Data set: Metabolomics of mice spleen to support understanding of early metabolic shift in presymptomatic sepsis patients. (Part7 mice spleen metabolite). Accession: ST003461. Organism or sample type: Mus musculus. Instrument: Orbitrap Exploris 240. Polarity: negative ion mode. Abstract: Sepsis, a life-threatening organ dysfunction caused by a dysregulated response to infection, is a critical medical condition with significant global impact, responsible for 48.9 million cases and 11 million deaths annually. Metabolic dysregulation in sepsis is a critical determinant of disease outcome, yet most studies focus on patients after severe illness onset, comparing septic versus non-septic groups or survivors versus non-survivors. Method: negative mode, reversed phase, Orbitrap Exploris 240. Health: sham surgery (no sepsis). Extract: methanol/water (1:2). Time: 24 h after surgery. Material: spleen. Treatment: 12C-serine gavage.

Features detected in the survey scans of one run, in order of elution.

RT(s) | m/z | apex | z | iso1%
269 | 258.182 | 5.9e4 | - | -
269 | 258.916 | 4.7e4 | - | -
270 | 665.064 | 1.3e5 | - | -
270 | 191.020 | 6.7e4 | - | -
270 | 237.934 | 1.1e5 | - | -
270 | 247.963 | 8.4e4 | - | -
270 | 227.905 | 7.9e4 | - | -
270 | 239.931 | 4.5e4 | - | -
270 | 210.885 | 4.5e4 | - | -
271 | 134.865 | 2.8e5 | - | -
271 | 157.872 | 1.3e5 | - | -
271 | 172.868 | 1.1e5 | - | -
271 | 247.094 | 9.3e4 | - | -
271 | 248.887 | 8.7e4 | - | -
271 | 199.899 | 7.7e4 | - | -
271 | 229.902 | 5.5e4 | - | -
271 | 149.887 | 5.1e4 | - | -
272 | 207.837 | 2.2e5 | - | -
272 | 205.840 | 2.1e5 | - | -
272 | 219.845 | 1.9e5 | - | -
272 | 456.221 | 1.1e5 | 1 | 20
272 | 163.847 | 9.5e4 | - | -
272 | 219.863 | 8.3e4 | - | -
272 | 223.902 | 7.5e4 | - | -
272 | 129.867 | 6.7e4 | - | -
272 | 373.209 | 6.0e4 | - | -
272 | 195.811 | 5.6e4 | - | -
272 | 244.130 | 5.1e4 | - | -
272 | 265.890 | 4.0e4 | - | -
272 | 283.856 | 3.7e4 | - | -
272 | 197.902 | 2.4e5 | - | -
272 | 429.247 | 1.3e5 | - | -
272 | 286.141 | 7.5e4 | - | -
272 | 133.907 | 6.9e4 | - | -
272 | 275.919 | 4.9e4 | - | -
272 | 344.031 | 3.6e4 | - | -
273 | 296.956 | 2.3e5 | 1 | 6
273 | 248.925 | 2.0e5 | - | -
273 | 313.959 | 1.8e5 | - | -
273 | 250.922 | 1.4e5 | - | -
273 | 286.928 | 1.4e5 | - | -
273 | 108.020 | 1.1e5 | - | -
273 | 276.899 | 8.2e4 | - | -
273 | 248.904 | 8.2e4 | - | -
273 | 211.918 | 8.0e4 | - | -
273 | 341.954 | 7.0e4 | - | -
273 | 250.951 | 6.3e4 | - | -
273 | 396.881 | 4.8e4 | - | -
273 | 414.283 | 4.8e4 | - | -
273 | 293.901 | 4.4e4 | - | -
273 | 278.896 | 4.4e4 | - | -
273 | 288.925 | 4.3e4 | - | -
273 | 271.931 | 3.6e4 | - | -
274 | 288.120 | 8.0e4 | - | -
274 | 308.125 | 2.2e5 | - | -
275 | 302.045 | 1.8e5 | - | -
275 | 375.961 | 8.8e4 | - | -
275 | 244.059 | 5.9e4 | - | -
275 | 358.070 | 4.6e4 | - | -
275 | 400.962 | 4.5e4 | - | -
275 | 203.074 | 4.2e4 | - | -
275 | 201.071 | 4.0e4 | - | -
276 | 342.987 | 2.9e5 | - | -
276 | 200.056 | 2.9e5 | - | -
276 | 540.044 | 2.6e5 | - | -
276 | 576.020 | 2.2e5 | - | -
276 | 407.052 | 1.7e5 | 1 | 20
276 | 403.904 | 1.6e5 | - | -
276 | 187.109 | 1.4e5 | - | -
276 | 488.918 | 1.2e5 | - | -
276 | 383.991 | 1.2e5 | - | -
276 | 111.020 | 1.1e5 | - | -
276 | 331.036 | 8.9e4 | - | -
276 | 331.060 | 8.8e4 | - | -
276 | 390.933 | 7.9e4 | - | -
276 | 385.989 | 7.9e4 | - | -
276 | 357.996 | 7.5e4 | - | -
276 | 332.958 | 7.3e4 | - | -
276 | 487.909 | 6.1e4 | - | -
276 | 437.967 | 6.1e4 | - | -
276 | 365.932 | 6.0e4 | - | -
276 | 110.025 | 5.8e4 | - | -
276 | 455.972 | 4.7e4 | - | -
276 | 407.898 | 4.4e4 | - | -
276 | 445.943 | 4.4e4 | - | -
276 | 153.031 | 4.4e4 | - | -
276 | 427.938 | 3.8e4 | - | -
276 | 386.241 | 3.8e4 | - | -
276 | 392.930 | 3.6e4 | - | -
276 | 336.060 | 1.8e5 | - | -
276 | 405.901 | 1.6e5 | - | -
276 | 371.921 | 1.4e5 | - | -
276 | 356.000 | 1.3e5 | - | -
276 | 366.029 | 8.7e4 | - | -
276 | 376.057 | 8.3e4 | - | -
276 | 405.979 | 3.8e4 | - | -
277 | 275.089 | 2.3e5 | - | -
277 | 364.003 | 1.3e5 | - | -
277 | 353.974 | 1.0e5 | - | -
277 | 343.946 | 5.4e4 | - | -
278 | 276.102 | 1.9e5 | - | -
278 | 330.061 | 1.8e5 | - | -
278 | 436.093 | 6.2e4 | - | -
279 | 259.094 | 1.1e5 | - | -
279 | 344.031 | 1.1e5 | - | -
279 | 302.136 | 9.5e4 | - | -
279 | 345.039 | 9.1e4 | - | -
279 | 334.003 | 7.0e4 | - | -
279 | 369.979 | 5.9e4 | - | -
280 | 403.068 | 1.1e5 | - | -
280 | 393.040 | 1.0e5 | - | -
280 | 757.915 | 9.2e4 | - | -
280 | 286.888 | 8.0e4 | - | -
280 | 250.911 | 7.4e4 | - | -
280 | 383.011 | 6.4e4 | - | -
280 | 288.885 | 5.3e4 | - | -
280 | 260.940 | 5.3e4 | - | -
280 | 296.917 | 4.7e4 | - | -
281 | 404.205 | 1.1e5 | - | -
282 | 464.988 | 2.2e5 | - | -
282 | 419.990 | 2.0e5 | - | -
282 | 444.930 | 1.7e5 | - | -
282 | 454.959 | 1.5e5 | - | -
282 | 245.060 | 1.2e5 | - | -
282 | 263.071 | 1.2e5 | - | -
282 | 446.927 | 1.2e5 | - | -
282 | 565.921 | 8.7e4 | - | -
282 | 388.053 | 4.6e4 | - | -
282 | 201.088 | 1.5e5 | - | -
283 | 437.089 | 1.9e5 | - | -
283 | 427.060 | 1.0e5 | - | -
283 | 392.092 | 9.8e4 | - | -
283 | 161.045 | 9.3e4 | - | -
283 | 213.124 | 9.2e4 | - | -
283 | 372.225 | 8.3e4 | - | -
283 | 418.231 | 6.4e4 | - | -
283 | 850.947 | 6.2e4 | - | -
283 | 417.032 | 5.6e4 | - | -
283 | 261.109 | 5.1e4 | - | -
283 | 340.199 | 4.6e4 | - | -
283 | 538.022 | 4.2e4 | - | -
284 | 187.109 | 2.4e5 | - | -
284 | 368.025 | 2.4e5 | - | -
284 | 331.060 | 1.1e5 | - | -
284 | 330.052 | 1.1e5 | - | -
284 | 333.060 | 6.4e4 | - | -
284 | 389.035 | 4.2e4 | - | -
284 | 159.869 | 4.1e4 | - | -
284 | 249.091 | 2.4e5 | - | -
284 | 239.903 | 2.2e5 | - | -
284 | 235.120 | 1.1e5 | - | -
284 | 337.980 | 7.8e4 | - | -
284 | 267.146 | 5.9e4 | - | -
284 | 204.897 | 4.0e4 | - | -
285 | 126.881 | 2.4e5 | - | -
285 | 301.131 | 1.5e5 | 1 | 24
285 | 248.887 | 9.7e4 | - | -
286 | 180.900 | 2.6e5 | - | -
286 | 603.338 | 1.8e5 | - | -
286 | 375.918 | 8.2e4 | - | -
286 | 251.053 | 8.1e4 | - | -
286 | 197.808 | 7.5e4 | - | -
286 | 339.941 | 6.5e4 | - | -
286 | 377.915 | 5.9e4 | - | -
286 | 328.828 | 4.8e4 | - | -
286 | 349.970 | 4.5e4 | - | -
286 | 137.036 | 4.4e4 | - | -
286 | 346.056 | 3.7e4 | - | -
286 | 498.785 | 3.7e4 | - | -
286 | 274.141 | 5.7e4 | - | -
286 | 275.918 | 4.6e4 | - | -
286 | 201.889 | 3.7e4 | - | -
287 | 396.189 | 1.8e5 | 1 | 20
287 | 656.715 | 5.1e4 | - | -
287 | 207.919 | 4.9e4 | - | -
288 | 244.130 | 6.6e4 | - | -
288 | 210.885 | 5.3e4 | - | -
288 | 212.882 | 4.6e4 | - | -
288 | 340.854 | 4.4e4 | - | -
288 | 373.209 | 3.9e4 | - | -
288 | 337.044 | 2.3e5 | 1 | 9
288 | 136.863 | 1.3e5 | - | -
288 | 453.787 | 6.5e4 | - | -
288 | 286.189 | 5.8e4 | - | -
289 | 134.865 | 3.0e5 | - | -
289 | 277.086 | 1.7e5 | - | -
289 | 231.099 | 1.6e5 | - | -
289 | 307.856 | 1.5e5 | - | -
289 | 831.422 | 8.3e4 | - | -
289 | 382.173 | 7.9e4 | - | -
289 | 199.072 | 4.8e4 | - | -
290 | 886.465 | 1.2e5 | 2 | 96
290 | 494.790 | 7.3e4 | - | -
290 | 213.873 | 4.8e4 | - | -
290 | 533.774 | 3.7e4 | - | -
290 | 207.837 | 2.7e5 | - | -
290 | 205.840 | 2.6e5 | - | -
290 | 221.842 | 1.5e5 | - | -
290 | 123.902 | 1.1e5 | - | -
290 | 163.847 | 1.1e5 | - | -
